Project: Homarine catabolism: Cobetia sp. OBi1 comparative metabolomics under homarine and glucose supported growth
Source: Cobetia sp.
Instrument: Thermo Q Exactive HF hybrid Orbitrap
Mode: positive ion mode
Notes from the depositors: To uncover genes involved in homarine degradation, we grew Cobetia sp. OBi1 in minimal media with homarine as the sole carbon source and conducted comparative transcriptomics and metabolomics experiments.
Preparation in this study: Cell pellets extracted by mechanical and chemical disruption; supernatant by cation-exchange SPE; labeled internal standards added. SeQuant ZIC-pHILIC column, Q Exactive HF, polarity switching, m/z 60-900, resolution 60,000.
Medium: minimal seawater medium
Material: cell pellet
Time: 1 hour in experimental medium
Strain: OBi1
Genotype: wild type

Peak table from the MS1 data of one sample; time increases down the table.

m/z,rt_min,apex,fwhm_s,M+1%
145.994,7.33,6.7e4,18,-
141.963,7.33,6.4e4,17,-
147.974,7.33,3.7e4,21,-
104.969,7.33,2.8e4,16,-
143.979,7.33,2.1e4,18,-
106.948,7.33,2.0e4,12,-
285.201,7.33,1.6e4,78,-
63.064,7.33,1.5e4,45,-
142.086,7.33,1.5e4,36,-
67.042,7.33,1.4e4,21,-
124.459,7.33,1.3e4,17,-
105.068,7.33,1.1e4,7,-
181.646,7.35,4.0e4,20,-
75.094,7.35,1.4e4,104,-
302.305,7.35,1.4e4,31,-
136.022,7.35,1.3e4,9,-
172.116,7.36,7.7e4,175,-
180.380,7.36,4.8e4,16,-
110.072,7.36,4.2e4,53,-
178.123,7.36,3.4e4,145,-
176.139,7.36,2.6e4,35,-
167.922,7.36,2.4e4,19,-
102.067,7.36,2.1e4,54,-
180.831,7.36,2.0e4,22,-
273.254,7.36,1.9e4,25,-
156.991,7.36,1.6e4,31,-
124.039,7.36,1.5e4,20,-
107.090,7.36,1.4e4,6,-
213.093,7.36,1.3e4,16,-
489.046,7.36,8.4e3,6,-
189.087,7.38,4.5e4,18,-
87.056,7.38,3.1e4,97,-
268.154,7.38,2.3e4,24,-
140.871,7.38,1.9e4,17,-
154.086,7.38,1.7e4,22,-
166.087,7.38,1.5e4,16,-
142.869,7.38,1.5e4,21,-
396.395,7.38,1.5e4,53,-
154.134,7.38,1.3e4,9,-
122.094,7.38,1.2e4,11,-
60.067,7.38,1.0e4,13,-
84.045,7.39,1.4e4,37,-
101.079,7.39,1.0e4,9,-
126.895,7.41,5.7e4,20,-
63.081,7.41,1.3e4,20,-
98.097,7.43,7.8e4,121,-
125.107,7.43,6.9e4,19,-
141.114,7.43,3.2e4,52,-
165.924,7.43,2.8e4,13,-
144.081,7.43,2.3e4,23,-
399.109,7.43,2.2e4,27,-
357.099,7.43,1.9e4,12,-
132.081,7.43,1.3e4,19,-
288.253,7.43,1.3e4,82,-
145.097,7.43,1.3e4,93,-
123.971,7.43,1.2e4,13,-
318.300,7.43,1.1e4,65,-
313.176,7.43,1.0e4,8,-
297.192,7.43,7.9e3,11,-
74.061,7.44,9.1e4,193,-
125.110,7.44,3.7e4,14,-
123.742,7.44,3.2e4,12,-
413.988,7.44,3.0e4,84,-
124.460,7.44,3.0e4,10,-
68.050,7.44,1.6e4,26,-
128.082,7.44,1.5e4,11,-
113.079,7.44,1.4e4,94,-
149.971,7.44,1.4e4,7,-
61.048,7.44,1.4e4,26,-
62.073,7.46,5.2e4,14,-
60.058,7.46,4.4e4,12,-
130.050,7.46,3.8e4,27,-
354.051,7.46,3.6e4,29,-
159.092,7.46,3.6e4,24,-
193.002,7.46,2.9e4,137,-
146.082,7.46,2.9e4,18,-
178.986,7.46,2.7e4,165,-
337.983,7.46,1.3e4,12,-
115.076,7.46,1.1e4,13,-
339.176,7.46,8.8e3,13,-
284.197,7.47,8.5e4,152,-
189.074,7.47,2.7e4,23,-
520.355,7.47,1.7e4,43,-
194.998,7.47,1.5e4,96,-
109.101,7.47,1.4e4,94,-
436.342,7.47,1.4e4,15,-
122.100,7.47,1.2e4,6,-
536.166,7.47,1.2e4,10,-
132.056,7.47,1.1e4,36,-
108.081,7.49,2.8e4,103,-
146.060,7.49,2.0e4,18,-
209.013,7.49,1.8e4,7,-
227.065,7.49,1.6e4,8,-
111.081,7.49,1.5e4,17,-
133.064,7.51,2.1e4,56,-
256.166,7.51,1.6e4,13,-
126.053,7.51,1.3e4,46,-
226.180,7.51,1.1e4,12,-
110.097,7.51,1.1e4,8,-
251.223,7.51,1.1e4,64,-
